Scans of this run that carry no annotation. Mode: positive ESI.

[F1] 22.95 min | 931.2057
Product m/z	rel_int
223.066	0.04
355.070	0.10
356.073	0.09
357.068	0.16
358.071	0.08
371.102	0.09
372.102	0.08
373.097	0.13
374.102	0.08
431.089	0.07
432.087	0.04
447.119	0.06
928.269	0.11
929.226	1.00

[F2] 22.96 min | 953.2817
Product m/z	rel_int
46.065	1.00

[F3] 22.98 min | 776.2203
Product m/z	rel_int
73.047	0.29
223.064	0.36
281.051	0.21
297.082	0.15
299.062	0.26
341.018	0.18
355.070	1.00
356.070	0.31
357.069	0.13
359.028	0.19
371.102	0.67
372.101	0.22
373.100	0.12
429.088	0.22
445.121	0.42
446.120	0.13
503.109	0.16
776.232	0.23

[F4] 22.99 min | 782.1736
Product m/z	rel_int
73.047	0.06
184.074	1.00
185.077	0.07
223.065	0.06
355.071	0.07
356.070	0.09
357.068	0.17
358.069	0.08
371.102	0.07
372.104	0.11
373.098	0.13
374.101	0.08
446.121	0.06
447.123	0.06
448.117	0.08
779.226	0.05
780.229	0.05
780.558	0.09

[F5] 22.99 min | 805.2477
Product m/z	rel_int
46.065	1.00

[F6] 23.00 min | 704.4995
Product m/z	rel_int
46.065	0.09
81.070	0.05
95.086	0.09
109.101	0.06
121.101	0.05
134.982	0.14
169.026	0.09
239.239	0.05
495.267	0.24
551.330	0.40
573.490	1.00
574.492	0.46
575.504	0.62
576.509	0.21
595.470	0.08
607.393	0.34
663.453	0.51
664.461	0.07

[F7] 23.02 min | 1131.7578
Product m/z	rel_int
469.329	0.63
470.332	0.15
663.456	0.09
664.458	0.16
665.459	0.08
685.436	1.00
686.439	0.50
687.443	0.10
1131.773	0.18

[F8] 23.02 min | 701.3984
Product m/z	rel_int
71.085	0.04
81.070	0.05
85.101	0.05
95.086	0.08
109.102	0.05
121.101	0.04
169.026	0.07
573.487	1.00
574.492	0.41
575.502	0.47
576.508	0.10
701.406	0.06

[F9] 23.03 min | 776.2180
Product m/z	rel_int
73.047	0.32
149.045	0.19
223.063	0.46
281.051	0.27
297.083	0.17
299.062	0.24
341.017	0.24
355.070	1.00
356.071	0.32
357.068	0.20
359.029	0.21
371.102	0.64
372.102	0.20
429.089	0.23
445.120	0.36
446.122	0.14
503.107	0.15
741.195	0.12

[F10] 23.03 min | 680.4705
Product m/z	rel_int
439.204	0.06
495.265	0.51
496.269	0.16
551.329	0.62
552.331	0.22
553.336	0.04
607.390	0.34
608.394	0.12
663.454	1.00
664.457	0.54
665.460	0.12

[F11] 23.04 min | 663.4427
Product m/z	rel_int
57.070	0.07
383.139	0.04
439.204	0.22
440.207	0.05
495.266	1.00
496.270	0.29
497.274	0.06
551.329	0.48
552.333	0.17
607.393	0.31
608.394	0.10

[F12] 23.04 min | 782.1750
Product m/z	rel_int
73.047	0.20
184.073	1.00
223.064	0.10
281.054	0.09
355.069	0.19
356.071	0.22
357.068	0.28
358.068	0.17
359.065	0.11
371.099	0.15
372.102	0.16
373.099	0.25
374.098	0.15
447.119	0.12
448.120	0.15
779.230	0.15
780.232	0.13
780.555	0.09

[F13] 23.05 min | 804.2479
Product m/z	rel_int
46.065	1.00

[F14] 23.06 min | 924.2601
Product m/z	rel_int
223.064	0.20
281.051	0.15
297.082	0.13
299.062	0.19
341.018	0.15
355.070	1.00
356.071	0.30
357.067	0.16
359.029	0.18
371.101	0.84
372.103	0.30
373.099	0.13
429.090	0.45
430.088	0.18
431.088	0.12
445.120	0.31
446.122	0.12
924.270	0.38

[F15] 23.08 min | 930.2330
Product m/z	rel_int
223.064	0.09
299.063	0.10
355.070	0.31
356.071	0.31
357.068	0.34
358.068	0.17
371.102	0.27
372.101	0.25
373.100	0.34
374.100	0.15
430.090	0.16
431.087	0.20
432.087	0.11
446.121	0.12
447.120	0.17
927.271	0.39
928.265	0.27
930.225	1.00

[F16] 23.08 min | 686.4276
Product m/z	rel_int
81.069	0.18
95.086	0.16
169.027	0.16
559.473	1.00
560.479	0.28
573.490	0.94
574.494	0.32
575.503	0.47
576.504	0.24
615.497	0.30
616.500	0.26
666.462	0.31

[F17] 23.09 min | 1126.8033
Product m/z	rel_int
469.329	0.41
470.333	0.08
607.387	0.06
663.453	1.00
664.458	0.48
665.460	0.10
680.481	0.28
681.479	0.16
685.434	0.74
686.437	0.17

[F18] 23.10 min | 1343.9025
Product m/z	rel_int
663.455	1.00
664.458	0.44
665.462	0.10
680.480	0.14
681.481	0.07
685.437	0.30
686.440	0.08

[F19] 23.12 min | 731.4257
Product m/z	rel_int
67.055	0.08
69.045	0.27
81.070	0.11
95.086	0.12
109.102	0.11
123.117	0.08
134.982	0.73
263.238	0.08
597.487	0.12
599.503	1.00
600.508	0.81
601.514	0.22
619.471	0.17
620.471	0.09
621.485	0.23
687.442	0.20
688.446	0.09
729.443	0.25

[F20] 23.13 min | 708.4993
Product m/z	rel_int
46.065	0.23
95.086	0.07
134.982	0.26
439.203	0.07
495.266	0.57
496.269	0.16
551.328	0.91
552.331	0.31
553.333	0.06
576.503	0.08
595.468	0.06
597.487	0.17
599.501	0.14
607.390	0.65
608.396	0.27
663.454	1.00
664.456	0.45
665.461	0.11

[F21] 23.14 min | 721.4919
Product m/z	rel_int
59.060	0.44
551.329	0.10
595.474	0.06
597.487	0.32
607.390	0.05
663.456	0.16
664.456	0.07
685.435	1.00

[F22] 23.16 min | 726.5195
Product m/z	rel_int
95.086	0.04
597.488	0.35
598.492	0.14
599.503	0.44
600.508	0.14
685.436	1.00
686.438	0.49
687.442	0.13

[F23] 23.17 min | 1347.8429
Product m/z	rel_int
663.453	0.49
664.458	0.68
665.462	0.20
666.464	0.05
680.481	0.06
681.484	0.11
685.435	1.00
686.438	0.46
687.444	0.13
1344.936	0.04

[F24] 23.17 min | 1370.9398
Product m/z	rel_int
663.454	0.17
664.457	0.08
708.513	1.00
709.516	0.51
710.520	0.11

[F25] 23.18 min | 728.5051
Product m/z	rel_int
81.070	0.05
95.086	0.06
134.982	0.09
597.489	0.42
598.492	0.16
599.504	0.52
600.508	0.19
601.514	0.06
685.437	1.00
686.440	0.59
687.443	0.15

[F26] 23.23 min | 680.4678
Product m/z	rel_int
439.203	0.06
495.266	0.48
496.270	0.14
551.329	0.59
552.333	0.20
553.335	0.04
607.392	0.35
608.395	0.14
663.455	1.00
664.458	0.53
665.460	0.14

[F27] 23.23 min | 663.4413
Product m/z	rel_int
57.070	0.04
383.143	0.04
439.203	0.28
440.207	0.06
495.266	1.00
496.270	0.30
497.272	0.05
551.328	0.45
552.333	0.16
607.392	0.29
608.395	0.09

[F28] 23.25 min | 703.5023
Product m/z	rel_int
57.070	0.07
81.070	0.06
95.086	0.08
109.101	0.05
121.101	0.05
134.982	0.08
169.027	0.05
495.267	0.07
551.328	0.19
573.487	1.00
574.492	0.36
575.501	0.55
576.505	0.20
577.511	0.06
607.392	0.12
639.495	0.05
663.452	0.20
701.412	0.08

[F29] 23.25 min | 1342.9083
Product m/z	rel_int
663.453	1.00
664.456	0.41
665.461	0.09
680.479	0.17
681.486	0.06
685.436	0.19
686.438	0.06

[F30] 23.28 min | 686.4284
Product m/z	rel_int
95.086	0.20
109.101	0.20
559.472	0.86
560.475	0.46
561.490	0.18
573.486	1.00
574.491	0.50
575.503	0.54
576.507	0.25
615.496	0.24
616.499	0.33
666.456	0.37

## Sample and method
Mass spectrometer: impact II
Method: reversed-phase, positive mode
Run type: blank
Data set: MetaboLights MTBLS1572 - GNPS Comparison of Full-Scan, Data-Dependent, and Data-Independent Acquisition Modes in Liquid Chromatography-Mass Spectrometry Based Untargeted Metabolomics.
